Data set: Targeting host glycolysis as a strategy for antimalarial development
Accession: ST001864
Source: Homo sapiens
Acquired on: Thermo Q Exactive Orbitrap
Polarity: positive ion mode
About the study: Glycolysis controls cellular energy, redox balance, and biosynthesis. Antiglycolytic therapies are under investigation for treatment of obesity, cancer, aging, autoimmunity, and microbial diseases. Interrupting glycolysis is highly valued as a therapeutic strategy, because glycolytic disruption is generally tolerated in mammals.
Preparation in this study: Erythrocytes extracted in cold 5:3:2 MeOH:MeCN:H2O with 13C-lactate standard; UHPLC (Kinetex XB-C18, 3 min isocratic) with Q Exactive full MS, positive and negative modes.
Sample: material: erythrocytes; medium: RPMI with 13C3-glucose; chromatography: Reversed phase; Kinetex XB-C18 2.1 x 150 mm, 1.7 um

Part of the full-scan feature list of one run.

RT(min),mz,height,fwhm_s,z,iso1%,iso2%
0.42,157.061,6.4e4,37,-,-,-
0.43,181.097,5.9e4,22,-,-,-
0.44,131.123,6.8e4,6,-,-,-
0.45,185.128,5.5e4,31,-,-,-
0.45,112.967,5.0e4,5,-,-,-
0.46,87.005,6.6e4,9,-,-,-
0.46,140.962,5.3e4,5,-,-,-
0.47,155.974,7.8e4,56,-,-,-
0.47,136.953,7.0e4,17,-,-,-
0.47,72.938,5.3e4,9,-,-,-
0.47,304.248,5.2e4,5,-,-,-
0.47,165.066,4.8e4,7,-,-,-
0.48,100.113,5.6e4,24,-,-,-
0.48,101.097,5.6e4,26,-,-,-
0.48,159.965,5.4e4,9,-,-,-
0.50,129.055,8.9e4,51,-,-,-
0.50,307.083,8.5e4,40,-,-,-
0.50,266.233,8.3e4,50,-,-,-
0.50,195.949,6.5e4,52,-,-,-
0.50,130.131,6.2e4,38,-,-,-
0.50,373.098,6.2e4,5,-,-,-
0.50,219.196,5.7e4,12,-,-,-
0.50,284.961,5.1e4,7,-,-,-
0.50,275.889,4.9e4,3,-,-,-
0.50,197.190,4.7e4,5,-,-,-
0.52,100.087,5.8e4,7,-,-,-
0.52,120.045,5.4e4,11,-,-,-
0.52,118.968,5.4e4,7,-,-,-
0.54,178.058,5.5e4,7,-,-,-
0.55,134.060,5.6e4,11,-,-,-
0.55,172.133,5.2e4,6,-,-,-
0.56,234.956,6.1e4,28,-,-,-
0.56,101.035,5.0e4,5,-,-,-
0.56,225.185,4.8e4,5,-,-,-
0.57,151.087,4.7e4,8,-,-,-
0.59,126.078,6.0e4,7,-,-,-
0.59,165.128,4.8e4,4,-,-,-
0.60,131.123,6.9e4,5,-,-,-
0.60,245.078,6.5e4,31,-,-,-
0.60,329.005,5.7e4,7,-,-,-
0.60,284.961,5.3e4,4,-,-,-
0.60,239.089,5.2e4,10,-,-,-
0.62,213.142,5.8e4,7,-,-,-
0.62,373.098,5.3e4,6,-,-,-
0.62,133.930,5.1e4,3,-,-,-
0.63,100.080,5.8e4,5,-,-,-
0.64,131.123,7.0e4,3,-,-,-
0.65,141.983,1.0e5,55,-,-,-
0.65,82.538,6.9e4,9,-,-,-
0.65,87.005,6.8e4,21,-,-,-
0.65,419.315,6.6e4,25,-,-,-
0.65,175.112,5.8e4,14,-,-,-
0.65,134.060,5.4e4,20,-,-,-
0.69,213.941,4.9e4,7,-,-,-
0.70,227.983,6.0e4,5,-,-,-
0.70,98.962,5.6e4,32,-,-,-
0.70,141.055,5.4e4,20,-,-,-
0.70,112.087,4.4e4,4,-,-,-
0.71,117.960,9.6e4,54,-,-,-
0.71,156.991,9.2e4,49,-,-,-
0.71,145.954,6.8e4,26,-,-,-
0.71,204.967,5.6e4,4,-,-,-
0.71,174.132,5.4e4,6,-,-,-
0.72,140.996,7.7e4,46,-,-,-
0.72,210.933,6.9e4,47,-,-,-
0.72,201.008,5.8e4,3,-,-,-
0.72,101.035,5.3e4,8,-,-,-
0.72,145.105,4.9e4,3,-,-,-
0.73,129.052,9.6e4,44,-,-,-
0.74,286.958,5.5e4,13,-,-,-
0.74,156.077,5.5e4,22,-,-,-
0.76,86.033,7.8e4,23,-,-,-
0.76,131.123,7.7e4,10,-,-,-
0.76,69.034,5.5e4,5,-,-,-
0.76,219.196,5.4e4,8,-,-,-
0.77,131.115,1.1e5,4,-,-,-
0.80,103.059,5.6e4,13,-,-,-
0.80,169.061,5.4e4,10,-,-,-
0.80,192.159,5.3e4,10,-,-,-
0.81,183.113,6.5e4,33,-,-,-
0.82,90.948,1.0e5,57,-,-,-
0.82,118.968,5.6e4,16,-,-,-
0.82,211.206,5.1e4,8,-,-,-
0.82,162.055,4.4e4,3,-,-,-
0.83,204.967,5.2e4,6,-,-,-
0.83,229.216,4.9e4,4,-,-,-
0.85,149.045,7.2e4,12,-,-,-
0.85,373.098,5.6e4,12,-,-,-
0.85,225.185,5.3e4,5,-,-,-
0.85,181.097,4.6e4,5,-,-,-
0.86,186.981,1.7e5,56,-,-,-
0.86,163.965,8.8e4,52,-,-,-
0.86,227.983,6.1e4,9,-,-,-
0.86,174.113,6.0e4,39,-,-,-
0.86,120.045,5.8e4,17,-,-,-
0.86,126.092,5.6e4,23,-,-,-
0.87,149.117,9.4e4,54,-,-,-
0.87,136.105,8.1e4,43,-,-,-
0.87,133.975,7.0e4,38,-,-,-
0.87,182.093,5.7e4,14,-,-,-
